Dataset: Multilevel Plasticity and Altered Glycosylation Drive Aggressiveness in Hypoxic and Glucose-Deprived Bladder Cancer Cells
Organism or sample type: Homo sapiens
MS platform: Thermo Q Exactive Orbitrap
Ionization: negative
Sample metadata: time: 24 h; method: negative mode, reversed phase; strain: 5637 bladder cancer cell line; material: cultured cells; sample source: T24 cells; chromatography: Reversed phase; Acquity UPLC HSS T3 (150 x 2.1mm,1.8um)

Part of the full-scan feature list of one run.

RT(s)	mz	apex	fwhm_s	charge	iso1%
599	312.1803	1.3e5	5	-	-
599	323.1906	8.4e4	5	-	-
600	293.1767	3.5e4	94	-	-
600	161.9351	3.2e4	16	-	-
602	160.9350	2.1e5	92	-	-
602	159.9387	6.2e4	95	-	-
602	285.2443	4.0e4	9	-	-
603	125.8992	5.3e4	24	-	-
603	228.9899	3.2e4	22	-	-
606	363.2109	5.4e5	4	-	-
606	395.2215	2.9e5	5	-	-
606	412.2118	2.8e5	5	-	-
606	365.2076	1.6e5	5	-	-
606	423.2223	8.6e4	5	-	-
606	136.8977	8.5e4	39	-	-
606	134.8519	4.9e4	34	-	-
607	117.0199	1.2e5	45	-	-
607	183.0038	6.8e4	23	-	-
607	134.9356	6.4e4	36	-	-
607	285.0088	5.6e4	85	-	-
607	218.1035	4.9e4	84	-	-
607	293.1411	4.3e4	76	-	-
607	230.0449	3.8e4	51	-	-
607	196.9840	3.6e4	61	-	-
607	116.9317	3.5e4	19	-	-
609	125.8994	5.6e4	17	-	-
609	180.0335	3.3e4	15	-	-
610	108.9897	3.8e4	57	-	-
610	186.9142	3.5e4	13	-	-
611	182.9968	8.0e4	46	-	-
611	118.8988	6.0e4	65	-	-
611	349.2062	5.3e4	11	-	-
611	144.9023	4.5e4	50	-	-
611	130.9565	3.3e4	11	-	-
611	298.2477	3.3e4	13	-	-
613	321.2057	7.0e4	9	-	-
614	365.2474	2.9e5	4	-	-
614	367.2443	9.9e4	4	-	-
614	338.1961	5.1e4	9	-	-
615	140.9853	1.5e5	9	-	-
615	230.1401	1.3e5	97	-	-
615	172.0024	6.7e4	98	-	-
615	524.9618	4.4e4	16	-	-
617	671.2701	2.8e5	4	-	-
617	339.2104	2.3e5	5	-	-
617	487.2304	2.3e5	5	-	-
617	388.2118	1.8e5	5	-	-
617	371.2215	1.7e5	4	-	-
617	399.2219	1.2e5	5	-	-
617	134.8883	1.2e5	28	-	-
617	133.0134	5.7e4	85	-	-
617	125.8991	5.6e4	15	-	-
617	79.9562	5.2e4	27	-	-
617	182.9996	3.9e4	32	-	-
617	138.9699	3.6e4	25	-	-
617	136.8854	3.3e4	25	-	-
618	94.9939	3.6e4	31	-	-
618	437.2144	3.3e4	9	-	-
621	128.9961	2.6e5	126	-	-
621	242.2211	6.4e4	15	-	-
621	142.0138	5.6e4	127	-	-
621	178.9935	4.8e4	66	-	-
622	299.2236	1.0e5	13	-	-
622	248.0157	6.7e4	360	-	-
623	320.0596	4.5e4	51	-	-
623	800.5477	4.1e4	51	-	-
623	403.2654	3.8e4	16	-	-
625	257.9977	3.9e5	90	-	-
625	365.2263	1.4e5	4	-	-
625	307.9948	8.0e4	69	-	-
625	113.0166	4.7e4	120	-	-
626	367.2443	2.2e5	5	-	-
626	174.0362	1.7e5	78	-	-
626	299.1983	7.9e4	77	-	-
626	443.2777	5.7e4	100	-	-
626	161.0575	5.0e4	86	-	-
626	138.8951	3.9e4	20	-	-
626	136.8856	3.6e4	13	-	-
626	465.9876	3.2e4	25	-	-
627	291.2338	2.3e5	5	-	-
627	127.0254	7.1e4	98	-	-
627	183.0032	5.8e4	15	-	-
627	501.9460	4.1e4	20	-	-
627	362.1946	3.9e4	27	-	-
629	150.0666	1.4e5	170	-	-
630	241.2178	4.5e5	7	-	-
630	366.9856	1.2e5	68	-	-
630	112.9814	4.0e4	11	-	-
631	499.9492	4.6e4	28	-	-
631	348.9749	4.1e4	70	-	-
633	145.9947	8.1e4	20	-	-
633	395.3905	5.8e4	39	-	-
633	146.0034	5.2e4	23	-	-
633	285.2444	4.3e4	17	-	-
634	347.0131	6.4e4	9	-	-
634	255.0104	4.9e4	44	-	-
635	273.0211	9.3e4	35	-	-
635	125.8993	7.6e4	15	-	-
635	299.2600	5.9e4	5	-	-
637	394.2639	4.1e4	19	-	-
637	84.0080	3.4e4	25	-	-
637	533.9101	3.2e4	17	-	-
638	401.2920	2.9e5	5	-	-
638	391.2634	1.6e5	5	-	-
638	535.9069	4.1e4	21	-	-
638	158.0466	4.0e4	20	-	-
638	222.7914	3.8e4	15	-	-
638	347.9906	3.7e4	9	-	-
639	551.3309	2.5e5	5	-	-
639	744.5660	9.0e4	9	1	38
639	178.8150	6.0e4	28	-	-
639	176.8169	4.4e4	33	-	-
639	221.8748	4.2e4	24	-	-
641	761.5562	4.9e5	11	1	48
641	267.2337	4.3e5	7	1	20
641	734.5373	1.6e5	11	1	43
641	262.0100	7.3e4	94	-	-
641	113.0167	5.4e4	15	-	-
641	161.8843	4.9e4	33	-	-
641	186.9056	4.6e4	21	-	-
642	355.2654	2.8e5	5	-	-
642	194.8555	1.3e5	49	-	-
642	125.8992	1.2e5	9	-	-
642	133.0513	6.9e4	103	-	-
642	198.8505	5.5e4	25	-	-
642	150.0415	4.1e4	58	-	-
642	200.0554	3.8e4	19	-	-
642	513.9644	3.5e4	19	-	-
642	127.9956	3.4e4	17	-	-
643	200.0617	8.4e4	95	-	-
645	242.1766	2.0e5	5	-	-
645	243.8998	1.9e5	62	-	-
645	112.9981	1.5e5	28	-	-
645	245.8954	8.1e4	59	-	-
646	179.8834	3.5e4	17	-	-
647	246.9881	1.1e5	79	-	-
649	604.3658	4.7e5	5	1	36
649	247.9891	3.8e4	26	-	-
649	146.9706	3.4e4	16	-	-
650	157.9545	3.7e4	9	-	-
650	357.9790	3.5e4	13	-	-
650	146.9752	3.3e4	18	-	-
651	134.9098	5.9e4	9	-	-
651	146.9867	4.2e4	14	-	-
651	313.0795	4.0e4	7	-	-
651	146.9552	3.8e4	25	-	-
651	150.0302	3.4e4	76	-	-
653	134.8770	8.9e4	26	-	-
653	112.9719	7.3e4	12	-	-
653	350.1266	6.7e4	11	-	-
653	301.0946	6.0e4	8	-	-
653	221.8007	4.6e4	28	-	-
654	242.1766	2.9e5	7	-	-
654	136.8979	1.4e5	12	-	-
654	125.8992	1.3e5	14	-	-
654	142.0149	7.3e4	16	-	-
654	183.0042	5.2e4	25	-	-
655	133.0149	6.4e4	17	-	-
657	201.9060	1.2e5	44	-	-
657	98.6149	4.7e4	5	-	-
658	331.2652	5.3e5	5	1	23
658	114.9331	5.2e5	40	-	-
658	118.9259	3.2e5	42	-	-
658	112.9981	2.3e5	9	-	-
658	216.8539	2.1e5	31	-	-
658	118.9319	9.9e4	46	-	-
658	157.9545	6.3e4	7	-	-
658	223.7985	5.5e4	62	-	-
658	823.5757	5.2e4	13	-	-
658	167.0014	5.1e4	36	-	-
658	124.0336	4.5e4	13	-	-
658	115.9240	4.3e4	22	-	-
658	264.9689	3.7e4	12	-	-
659	159.9751	3.7e5	47	-	-
659	227.9739	2.1e5	79	-	-
659	160.9734	9.7e4	50	-	-
659	145.9230	7.9e4	26	-	-
659	217.8540	4.4e4	10	-	-
659	153.0220	4.3e4	12	-	-
659	298.9849	4.1e4	17	-	-
659	113.0234	3.8e4	10	-	-
660	235.9885	4.3e5	41	-	-
660	162.9132	4.1e5	44	1	13
660	132.9226	3.7e5	42	-	-
660	113.9253	2.8e5	44	-	-
660	301.2392	1.9e5	5	-	-
660	159.9188	1.9e5	51	-	-
660	112.9879	1.3e5	46	-	-
660	351.2218	1.1e5	5	-	-
660	163.9114	1.0e5	30	-	-
660	340.2118	8.6e4	7	-	-
660	136.8855	6.5e4	38	-	-
660	124.9831	6.3e4	61	-	-
660	101.9327	6.2e4	44	-	-
660	212.9109	5.8e4	30	-	-
660	120.0194	4.4e4	7	-	-
662	196.8530	1.3e5	43	-	-
662	136.9960	1.1e5	318	-	-
662	174.0418	8.3e4	331	-	-
662	112.9524	7.9e4	64	-	-
